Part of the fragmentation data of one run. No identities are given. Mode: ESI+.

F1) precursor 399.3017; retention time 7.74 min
{115.0630, 76} {123.1616, 90} {125.0658, 81} {131.0847, 73} {133.1032, 82} {143.0635, 86} {163.1516, 68} {235.1588, 71} {239.2293, 79} {242.2183, 65} {292.1974, 100} {297.2980, 63} {325.1026, 86} {358.1342, 61} {364.2841, 86} {381.3152, 66} {397.2531, 98} {397.2902, 65}

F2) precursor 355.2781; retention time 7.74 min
{95.0717, 29} {97.1061, 38} {99.1138, 49} {102.0353, 22} {111.0513, 26} {111.0850, 32} {167.1396, 44} {175.1476, 28} {222.0554, 59} {243.2102, 23} {294.1853, 25} {313.2873, 22} {320.2870, 23} {331.3055, 100} {332.3097, 31} {335.2793, 22} {353.0992, 23} {353.2456, 35}

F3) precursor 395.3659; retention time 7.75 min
{107.0853, 22} {138.0999, 23} {147.1141, 17} {157.0645, 18} {157.1087, 19} {161.1266, 30} {187.0381, 18} {194.1973, 20} {195.1241, 22} {218.1449, 23} {231.1940, 18} {329.2866, 18} {329.3172, 25} {377.3172, 18} {393.1906, 33} {393.2458, 18} {393.2961, 34} {395.3642, 100}

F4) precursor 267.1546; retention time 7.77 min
{115.9444, 4} {124.0875, 6} {182.1627, 10} {249.1539, 13} {265.2106, 10} {265.2499, 11} {267.1562, 100}

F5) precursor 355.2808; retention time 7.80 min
{90.0548, 8} {98.0413, 8} {101.0601, 8} {109.0867, 9} {132.0850, 9} {199.1542, 25} {205.1779, 8} {223.1135, 9} {261.2202, 10} {297.2844, 9} {311.1888, 11} {331.2691, 15} {331.3127, 14} {332.3257, 10} {335.3332, 12} {337.2399, 9} {338.3143, 15} {355.2767, 100}

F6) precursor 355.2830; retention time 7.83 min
{85.1038, 14} {95.0187, 9} {117.0782, 14} {167.1442, 12} {195.1764, 8} {196.0344, 12} {199.1741, 11} {233.2223, 13} {255.2136, 8} {297.2755, 14} {309.3121, 9} {331.2079, 10} {331.2949, 30} {332.2714, 14} {332.2923, 12} {333.2878, 15} {335.2924, 11} {355.2791, 100}

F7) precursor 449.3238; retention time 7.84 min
{81.0721, 6} {105.0633, 6} {119.0509, 7} {135.0790, 7} {164.1581, 9} {187.1464, 5} {193.1899, 6} {247.2446, 7} {275.1939, 5} {277.1928, 6} {303.2275, 14} {413.3289, 10} {415.3520, 5} {429.3230, 8} {430.3840, 5} {446.3713, 7} {447.3216, 10} {449.3195, 100}

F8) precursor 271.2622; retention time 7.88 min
{83.0892, 10} {117.0650, 7} {124.0829, 4} {129.0974, 8} {145.1190, 4} {149.1344, 9} {195.1784, 6} {215.2040, 7} {271.2611, 100}

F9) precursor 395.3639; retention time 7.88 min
{83.0775, 9} {147.0875, 7} {153.1629, 8} {159.1082, 9} {175.1540, 11} {177.1503, 10} {185.1357, 8} {199.1410, 8} {200.1577, 8} {202.1613, 8} {213.1450, 8} {267.9523, 8} {337.1145, 8} {377.3232, 9} {378.3231, 9} {393.2771, 11} {393.3096, 12} {395.3611, 100}

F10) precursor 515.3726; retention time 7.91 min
{125.0638, 26} {138.0785, 21} {159.1202, 24} {173.1302, 25} {187.1508, 25} {191.1776, 41} {205.1622, 29} {229.2006, 25} {232.2168, 19} {247.1384, 24} {307.2511, 23} {395.2757, 27} {395.3341, 28} {396.3315, 24} {497.3710, 24} {512.4126, 47} {513.4450, 27} {515.3760, 100}

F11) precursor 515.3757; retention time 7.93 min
{151.1070, 30} {183.2161, 22} {187.1483, 52} {191.1355, 30} {200.0407, 23} {205.1739, 34} {215.1787, 29} {233.0843, 28} {241.1437, 27} {245.1309, 23} {250.1482, 27} {395.3390, 57} {435.3566, 24} {437.3121, 22} {479.2142, 22} {512.4393, 100} {513.4273, 40} {515.3743, 89}

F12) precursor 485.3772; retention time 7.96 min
{100.1110, 7} {181.1206, 5} {227.1210, 6} {233.0772, 6} {239.1494, 5} {268.1219, 6} {281.2758, 7} {293.2035, 6} {410.3270, 5} {443.2232, 6} {447.3961, 6} {465.3196, 6} {465.4064, 7} {483.2881, 9} {483.3314, 15} {483.3675, 13} {483.4077, 6} {485.3799, 100}

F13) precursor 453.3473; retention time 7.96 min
{123.0744, 70} {159.1220, 72} {161.1301, 86} {223.1725, 64} {227.1538, 74} {235.1678, 61} {261.2505, 92} {279.2411, 83} {281.2276, 89} {283.2021, 67} {337.2876, 69} {397.3120, 65} {407.3140, 64} {410.3540, 67} {421.3718, 69} {427.3508, 100} {437.3251, 98} {437.3784, 84}

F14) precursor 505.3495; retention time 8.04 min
{123.1173, 5} {170.0927, 5} {183.0393, 4} {199.1113, 4} {211.0976, 8} {362.2834, 4} {366.1466, 4} {378.0772, 4} {380.2879, 5} {441.3683, 6} {461.3308, 8} {462.2916, 5} {462.3230, 4} {463.3116, 6} {483.3053, 6} {485.3526, 4} {503.3625, 15} {505.3469, 100}

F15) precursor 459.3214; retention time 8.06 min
{137.1333, 1} {183.0827, 1} {187.1591, 1} {192.1766, 1} {227.1761, 1} {299.9944, 1} {345.1382, 1} {347.2387, 1} {397.3479, 1} {415.3448, 1} {429.2755, 1} {430.2762, 2} {440.3686, 1} {443.3159, 1} {457.2163, 1} {457.3086, 2} {457.3628, 2} {459.3213, 100}

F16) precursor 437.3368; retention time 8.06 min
{97.0967, 3} {137.1178, 3} {151.1031, 3} {173.1140, 5} {176.1197, 2} {177.1648, 3} {195.0900, 2} {209.1411, 3} {214.1362, 3} {229.1820, 3} {233.1397, 3} {237.2104, 3} {239.1459, 2} {254.1206, 3} {257.0959, 2} {331.2294, 3} {421.3775, 3} {437.3377, 100}

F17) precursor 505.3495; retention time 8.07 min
{171.1003, 3} {210.1164, 3} {210.1838, 2} {249.0992, 3} {250.1279, 4} {257.1823, 3} {275.1625, 3} {349.2840, 2} {395.3005, 4} {409.2615, 3} {463.3107, 3} {463.3391, 4} {467.3735, 3} {481.3164, 3} {502.3374, 2} {503.3575, 3} {503.4129, 4} {505.3448, 100}

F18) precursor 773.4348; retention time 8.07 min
{337.1022, 26} {338.1005, 4} {338.1168, 5} {339.0982, 4} {400.3390, 3} {444.2895, 3} {459.2182, 4} {459.3198, 100} {460.3223, 28} {461.3344, 6} {477.3393, 4} {610.4860, 3} {718.4337, 4} {771.4821, 7}

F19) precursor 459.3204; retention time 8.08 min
{134.0361, 3} {137.1304, 3} {175.1508, 3} {208.1379, 3} {221.1460, 4} {221.1922, 4} {393.3675, 3} {399.3178, 3} {411.3604, 4} {439.3173, 6} {439.3552, 9} {440.3681, 7} {441.3309, 3} {442.3589, 3} {457.2737, 4} {457.3295, 9} {457.3587, 10} {459.3221, 100}

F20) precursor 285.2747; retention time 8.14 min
{89.0562, 10} {99.0810, 11} {101.0652, 9} {109.1031, 5} {127.1346, 5} {140.1023, 4} {150.1317, 10} {163.0512, 8} {220.1990, 4} {238.0832, 10} {244.0196, 8} {247.2428, 6} {282.0237, 3} {285.2743, 100}

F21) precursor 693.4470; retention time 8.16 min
{211.0882, 5} {233.1756, 3} {249.1136, 3} {331.2174, 3} {366.1177, 3} {437.2259, 5} {505.3527, 4} {506.3256, 3} {506.3582, 2} {631.4326, 3} {657.3690, 2} {674.4271, 2} {690.4055, 3} {690.4834, 2} {691.2883, 2} {691.3799, 8} {691.4336, 16} {693.4557, 100}

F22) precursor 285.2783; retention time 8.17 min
{97.1109, 77} {103.0750, 66} {118.0957, 100} {163.0474, 19} {169.1390, 57} {177.1634, 36} {195.1615, 56} {207.2082, 52} {234.9891, 37} {247.2437, 57} {267.2538, 39}

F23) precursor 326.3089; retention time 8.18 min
{97.1034, 18} {109.0944, 15} {175.1001, 11} {197.1082, 11} {201.1802, 14} {256.2578, 100} {265.2361, 14} {267.1740, 13} {267.2528, 15} {268.2747, 55} {285.2724, 94} {286.2114, 13} {286.2517, 13} {286.2762, 35} {291.0880, 11} {303.2705, 15} {308.1725, 11} {324.1563, 11}

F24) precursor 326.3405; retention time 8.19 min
{95.0642, 5} {95.0842, 6} {110.1055, 6} {145.0479, 7} {151.1382, 6} {166.1612, 8} {167.1418, 6} {171.0608, 6} {251.7614, 6} {256.2656, 17} {257.2622, 7} {267.2721, 25} {268.2604, 4} {285.2161, 6} {285.2757, 19} {303.2824, 4} {303.2948, 4} {326.3434, 100}

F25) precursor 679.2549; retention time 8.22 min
{188.0648, 4} {232.1367, 3} {262.0983, 4} {301.1736, 3} {307.1967, 3} {337.0513, 6} {337.0967, 43} {337.1672, 4} {338.1145, 12} {339.0618, 4} {365.0602, 6} {365.1352, 100} {366.1359, 19} {367.1964, 3} {422.2273, 4} {496.4470, 3} {623.3185, 3} {677.4931, 7}

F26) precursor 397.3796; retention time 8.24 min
{91.0532, 14} {125.0974, 17} {131.0848, 15} {158.1054, 22} {159.1087, 19} {161.1291, 32} {163.1503, 16} {166.1677, 21} {177.1603, 13} {189.1624, 15} {257.2201, 25} {272.2349, 15} {287.2419, 15} {379.3341, 16} {382.3365, 15} {383.3120, 14} {395.2973, 26} {397.3806, 100}

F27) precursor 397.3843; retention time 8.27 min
{135.1043, 54} {145.0907, 54} {147.1154, 99} {161.1301, 100} {163.1263, 82} {165.1649, 69} {170.1085, 43} {174.1521, 60} {175.1434, 49} {182.8749, 53} {185.1154, 45} {204.1855, 58} {235.1934, 43} {276.2681, 47} {277.1658, 45} {283.2458, 60} {330.3198, 56} {377.2635, 57}

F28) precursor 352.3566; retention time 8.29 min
{98.9873, 5} {139.1106, 5} {146.8850, 6} {151.1022, 10} {170.1625, 6} {227.1351, 4} {279.2379, 3} {282.2942, 3} {295.1600, 4} {311.2869, 4} {313.2998, 4} {329.2701, 6} {331.3077, 3} {333.2867, 4} {333.3269, 5} {335.2974, 2} {336.1545, 2} {352.3572, 100}

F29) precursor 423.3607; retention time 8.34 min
{91.0549, 18} {109.1082, 18} {121.1011, 27} {177.1280, 23} {177.1597, 28} {187.0902, 18} {191.1337, 17} {191.1761, 24} {205.1573, 18} {217.1707, 25} {217.1948, 31} {227.1991, 18} {245.1752, 21} {259.2114, 18} {279.2280, 17} {327.2548, 19} {421.3341, 23} {423.3560, 100}

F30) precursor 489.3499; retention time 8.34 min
{90.0576, 6} {169.1002, 6} {207.1602, 7} {210.0975, 6} {233.0527, 7} {233.1112, 44} {234.1058, 4} {235.1027, 6} {285.1628, 7} {331.2861, 5} {357.3313, 7} {411.3734, 8} {428.3870, 4} {433.3885, 5} {469.1224, 7} {487.2987, 5} {487.3616, 35} {489.3553, 100}

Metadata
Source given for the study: environmental samples
Instrument: maXis
Study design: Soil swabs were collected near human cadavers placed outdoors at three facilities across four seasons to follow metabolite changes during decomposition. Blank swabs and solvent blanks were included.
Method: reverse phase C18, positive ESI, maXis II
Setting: semi-arid steppe facility
Material: soil swab near human cadaver
Treatment: cadaver decomposition
Project: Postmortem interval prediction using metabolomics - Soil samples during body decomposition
